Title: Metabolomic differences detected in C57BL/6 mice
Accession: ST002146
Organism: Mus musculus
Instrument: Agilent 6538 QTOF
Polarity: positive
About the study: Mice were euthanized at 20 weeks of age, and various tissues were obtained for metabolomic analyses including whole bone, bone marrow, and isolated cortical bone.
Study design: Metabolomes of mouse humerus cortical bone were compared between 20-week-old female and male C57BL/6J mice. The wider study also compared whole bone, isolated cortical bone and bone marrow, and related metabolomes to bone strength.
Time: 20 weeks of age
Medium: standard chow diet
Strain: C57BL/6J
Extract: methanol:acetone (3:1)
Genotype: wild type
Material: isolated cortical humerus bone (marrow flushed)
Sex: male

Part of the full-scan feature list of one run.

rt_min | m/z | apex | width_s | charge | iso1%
6.00 | 926.481 | 1.9e3 | 11 | 1 | 72
6.00 | 767.571 | 1.7e3 | 10 | - | -
6.00 | 938.516 | 1.4e3 | 8 | - | -
6.00 | 937.517 | 1.4e3 | 8 | - | -
6.00 | 935.499 | 1.3e3 | 10 | 1 | 92
6.00 | 941.550 | 1.3e3 | 5 | - | -
6.00 | 442.742 | 1.2e3 | 11 | - | -
6.00 | 966.446 | 1.2e3 | 5 | - | -
6.00 | 905.496 | 1.1e3 | 27 | - | -
6.00 | 989.465 | 1.1e3 | 27 | - | -
6.02 | 431.739 | 8.3e3 | 7 | 2 | 71
6.02 | 432.744 | 6.5e3 | 8 | 2 | 32
6.02 | 826.521 | 6.5e3 | 10 | 1 | 64
6.02 | 844.516 | 6.3e3 | 8 | 1 | 53
6.02 | 913.514 | 5.6e3 | 8 | 1 | 89
6.02 | 816.573 | 5.1e3 | 12 | - | -
6.02 | 898.452 | 4.6e3 | 10 | 1 | 57
6.02 | 387.153 | 4.1e3 | 11 | - | -
6.02 | 908.484 | 3.8e3 | 11 | - | -
6.02 | 896.524 | 3.7e3 | 8 | 1 | 51
6.02 | 835.021 | 3.6e3 | 7 | 1 | 49
6.02 | 947.482 | 3.3e3 | 10 | 1 | 80
6.02 | 944.454 | 3.1e3 | 8 | 1 | 62
6.02 | 902.473 | 3.0e3 | 7 | 1 | 79
6.02 | 433.758 | 2.8e3 | 10 | 1 | 30
6.02 | 971.472 | 2.4e3 | 10 | 1 | 96
6.02 | 363.155 | 2.1e3 | 11 | - | -
6.02 | 958.409 | 2.0e3 | 7 | 1 | 66
6.02 | 956.414 | 1.7e3 | 15 | 1 | 61
6.02 | 922.456 | 1.7e3 | 14 | - | -
6.02 | 1016.365 | 1.7e3 | 11 | 1 | 98
6.02 | 923.471 | 1.6e3 | 18 | - | -
6.02 | 1002.410 | 1.6e3 | 7 | 1 | 83
6.02 | 851.537 | 1.6e3 | 7 | - | -
6.02 | 906.489 | 1.6e3 | 14 | 1 | 77
6.02 | 968.454 | 1.5e3 | 8 | 1 | 71
6.02 | 873.537 | 1.3e3 | 15 | - | -
6.02 | 423.254 | 1.3e3 | 10 | - | -
6.02 | 1029.431 | 1.3e3 | 8 | - | -
6.02 | 199.125 | 1.2e3 | 18 | - | -
6.02 | 1031.438 | 1.1e3 | 7 | 1 | 93
6.04 | 431.746 | 8.8e3 | 8 | 2 | 66
6.04 | 361.163 | 5.3e3 | 7 | - | -
6.04 | 802.522 | 5.3e3 | 7 | 1 | 65
6.04 | 430.742 | 4.5e3 | 8 | - | -
6.04 | 383.161 | 3.3e3 | 10 | - | -
6.04 | 925.479 | 2.0e3 | 12 | - | -
6.04 | 359.157 | 1.7e3 | 8 | - | -
6.04 | 418.737 | 1.6e3 | 10 | - | -
6.04 | 422.753 | 1.5e3 | 8 | - | -
6.04 | 1232.312 | 1.3e3 | 8 | - | -
6.04 | 980.414 | 1.1e3 | 10 | - | -
6.06 | 513.799 | 8.0e3 | 8 | 2 | 42
6.06 | 139.104 | 6.7e3 | 49 | - | -
6.06 | 790.557 | 6.6e3 | 7 | 1 | 52
6.06 | 419.741 | 4.7e3 | 5 | - | -
6.06 | 862.499 | 4.6e3 | 11 | 1 | 56
6.06 | 527.815 | 3.5e3 | 7 | 2 | 45
6.06 | 545.255 | 3.3e3 | 8 | - | -
6.06 | 884.487 | 2.6e3 | 8 | 1 | 70
6.06 | 874.457 | 2.3e3 | 8 | - | -
6.06 | 1009.562 | 2.2e3 | 8 | - | -
6.06 | 800.513 | 2.0e3 | 5 | - | -
6.06 | 132.099 | 1.4e3 | 15 | - | -
6.06 | 227.158 | 1.3e3 | 10 | - | -
6.06 | 961.435 | 1.2e3 | 10 | - | -
6.09 | 778.526 | 8.8e3 | 11 | 1 | 46
6.09 | 504.336 | 4.9e3 | 15 | - | -
6.09 | 920.455 | 1.4e3 | 11 | 1 | 86
6.09 | 881.503 | 1.3e3 | 11 | - | -
6.09 | 877.481 | 1.3e3 | 10 | - | -
6.09 | 879.477 | 1.2e3 | 12 | - | -
6.09 | 349.176 | 1.2e3 | 59 | - | -
6.09 | 931.499 | 1.0e3 | 11 | - | -
6.11 | 772.609 | 5.2e3 | 7 | - | -
6.11 | 141.933 | 3.8e3 | 40 | - | -
6.11 | 848.527 | 2.4e3 | 15 | - | -
6.11 | 305.154 | 2.3e3 | 29 | - | -
6.11 | 859.521 | 1.6e3 | 8 | - | -
6.11 | 776.509 | 1.5e3 | 7 | - | -
6.11 | 880.479 | 1.3e3 | 10 | - | -
6.13 | 337.161 | 7.6e3 | 8 | 1 | 23
6.13 | 407.744 | 5.7e3 | 7 | - | -
6.13 | 838.502 | 4.0e3 | 5 | - | -
6.13 | 406.740 | 3.7e3 | 8 | 2 | 74
6.13 | 840.506 | 3.3e3 | 8 | 1 | 67
6.13 | 335.159 | 3.2e3 | 11 | - | -
6.13 | 865.514 | 3.0e3 | 11 | 1 | 79
6.13 | 860.484 | 2.9e3 | 8 | 1 | 63
6.13 | 476.307 | 2.5e3 | 18 | - | -
6.13 | 820.533 | 2.4e3 | 5 | - | -
6.13 | 159.073 | 2.0e3 | 45 | - | -
6.13 | 151.126 | 1.8e3 | 42 | - | -
6.13 | 897.458 | 1.5e3 | 5 | - | -
6.13 | 245.095 | 1.2e3 | 20 | - | -
6.13 | 341.170 | 1.2e3 | 10 | - | -
6.16 | 730.529 | 8.5e3 | 8 | 1 | 48
6.16 | 139.100 | 6.8e3 | 12 | - | -
6.16 | 766.560 | 6.2e3 | 7 | 1 | 47
6.16 | 752.509 | 3.2e3 | 7 | - | -
6.16 | 408.742 | 3.0e3 | 10 | - | -
6.16 | 339.176 | 2.9e3 | 10 | - | -
6.16 | 611.314 | 1.6e3 | 5 | - | -
6.16 | 740.545 | 1.5e3 | 8 | - | -
6.16 | 397.209 | 1.2e3 | 5 | - | -
6.18 | 718.565 | 3.6e3 | 8 | - | -
6.18 | 104.954 | 3.5e3 | 23 | - | -
6.18 | 143.958 | 2.2e3 | 26 | - | -
6.18 | 464.345 | 1.7e3 | 11 | - | -
6.18 | 395.215 | 1.7e3 | 10 | - | -
6.18 | 742.562 | 1.7e3 | 12 | 1 | 49
6.18 | 135.102 | 1.6e3 | 16 | - | -
6.18 | 729.523 | 1.5e3 | 7 | - | -
6.18 | 215.859 | 1.3e3 | 79 | - | -
6.18 | 313.159 | 1.1e3 | 7 | - | -
6.20 | 261.128 | 5.0e3 | 272 | - | -
6.20 | 728.509 | 2.8e3 | 8 | - | -
6.20 | 191.033 | 2.4e3 | 14 | - | -
6.20 | 704.511 | 2.1e3 | 7 | 1 | 46
6.20 | 814.546 | 1.6e3 | 11 | - | -
6.20 | 186.100 | 1.1e3 | 11 | - | -
6.22 | 706.524 | 8.7e3 | 10 | 1 | 44
6.22 | 575.007 | 6.0e3 | 8 | - | -
6.22 | 850.512 | 2.0e3 | 5 | - | -
6.22 | 103.127 | 1.3e3 | 23 | - | -
6.25 | 573.349 | 1.8e3 | 8 | - | -
6.25 | 579.988 | 1.7e3 | 5 | - | -
6.25 | 138.965 | 1.6e3 | 23 | - | -
6.27 | 115.960 | 5.2e3 | 41 | - | -
6.27 | 523.262 | 1.8e3 | 8 | - | -
6.27 | 174.952 | 1.5e3 | 68 | - | -
6.27 | 527.304 | 1.4e3 | 18 | - | -
6.27 | 389.243 | 1.1e3 | 11 | - | -
6.27 | 110.056 | 1.0e3 | 11 | - | -
6.29 | 546.271 | 7.7e3 | 10 | 2 | 46
6.29 | 116.970 | 2.2e3 | 19 | - | -
6.29 | 550.326 | 2.0e3 | 12 | - | -
6.29 | 333.144 | 1.2e3 | 15 | - | -
6.31 | 127.959 | 1.6e3 | 31 | - | -
6.31 | 240.235 | 1.3e3 | 10 | - | -
6.34 | 570.272 | 1.9e3 | 25 | - | -
6.34 | 853.562 | 1.7e3 | 8 | - | -
6.34 | 145.951 | 1.1e3 | 10 | - | -
6.36 | 113.935 | 5.8e3 | 42 | - | -
6.36 | 217.103 | 5.0e3 | 35 | - | -
6.36 | 139.984 | 2.7e3 | 69 | - | -
6.36 | 453.164 | 2.2e3 | 14 | 1 | 30
6.36 | 220.064 | 1.9e3 | 26 | - | -
6.36 | 259.108 | 1.4e3 | 11 | - | -
6.36 | 851.555 | 1.2e3 | 11 | - | -
6.36 | 1221.972 | 1.1e3 | 48 | - | -
6.36 | 413.261 | 1.0e3 | 8 | - | -
6.41 | 278.799 | 1.3e3 | 15 | - | -
6.41 | 106.955 | 1.1e3 | 14 | - | -
6.43 | 589.339 | 4.3e3 | 7 | 3 | 105
6.43 | 526.306 | 3.1e3 | 25 | - | -
6.43 | 113.068 | 1.8e3 | 44 | - | -
6.43 | 227.158 | 1.4e3 | 5 | - | -
6.45 | 104.951 | 3.4e3 | 18 | - | -
6.45 | 198.125 | 2.3e3 | 30 | - | -
6.45 | 143.953 | 1.8e3 | 14 | - | -
6.45 | 643.279 | 1.2e3 | 18 | - | -
6.47 | 1259.932 | 1.3e3 | 33 | - | -
6.47 | 283.833 | 1.2e3 | 27 | - | -
6.50 | 557.825 | 8.2e3 | 7 | 2 | 38
6.50 | 568.289 | 5.3e3 | 7 | 2 | 54
6.50 | 453.157 | 2.0e3 | 23 | - | -
6.50 | 571.843 | 1.4e3 | 11 | - | -
6.52 | 549.307 | 1.3e3 | 8 | - | -
6.52 | 176.141 | 1.3e3 | 35 | - | -
6.52 | 437.183 | 1.3e3 | 18 | - | -
6.52 | 250.856 | 1.2e3 | 25 | - | -
6.54 | 305.148 | 2.1e3 | 14 | - | -
6.54 | 186.100 | 1.7e3 | 18 | - | -
6.54 | 144.977 | 1.1e3 | 25 | - | -
6.56 | 128.960 | 4.9e3 | 116 | - | -
6.56 | 623.308 | 1.2e3 | 14 | - | -
6.56 | 279.927 | 1.0e3 | 22 | - | -
6.59 | 604.019 | 3.9e3 | 4 | 3 | 86
6.59 | 138.965 | 2.4e3 | 15 | - | -
6.59 | 103.131 | 1.0e3 | 15 | - | -
6.61 | 123.962 | 4.2e3 | 26 | - | -
6.61 | 172.952 | 2.1e3 | 27 | - | -
6.61 | 109.081 | 1.8e3 | 16 | - | -
6.61 | 129.929 | 1.8e3 | 22 | - | -
6.61 | 230.092 | 1.3e3 | 30 | - | -
6.61 | 811.651 | 1.2e3 | 8 | - | -
6.61 | 289.119 | 1.1e3 | 15 | - | -
6.61 | 238.830 | 1.0e3 | 27 | - | -
6.63 | 182.958 | 2.2e3 | 56 | - | -
6.63 | 121.964 | 1.8e3 | 44 | - | -
6.66 | 210.013 | 3.6e3 | 22 | - | -
6.66 | 117.957 | 2.7e3 | 153 | - | -
6.66 | 149.021 | 2.4e3 | 30 | - | -
6.66 | 216.918 | 1.7e3 | 44 | - | -
6.66 | 254.866 | 1.6e3 | 12 | - | -
6.66 | 133.072 | 1.6e3 | 38 | - | -
6.66 | 245.095 | 1.4e3 | 56 | - | -
6.66 | 176.949 | 1.1e3 | 23 | - | -
6.68 | 366.137 | 1.0e3 | 7 | - | -
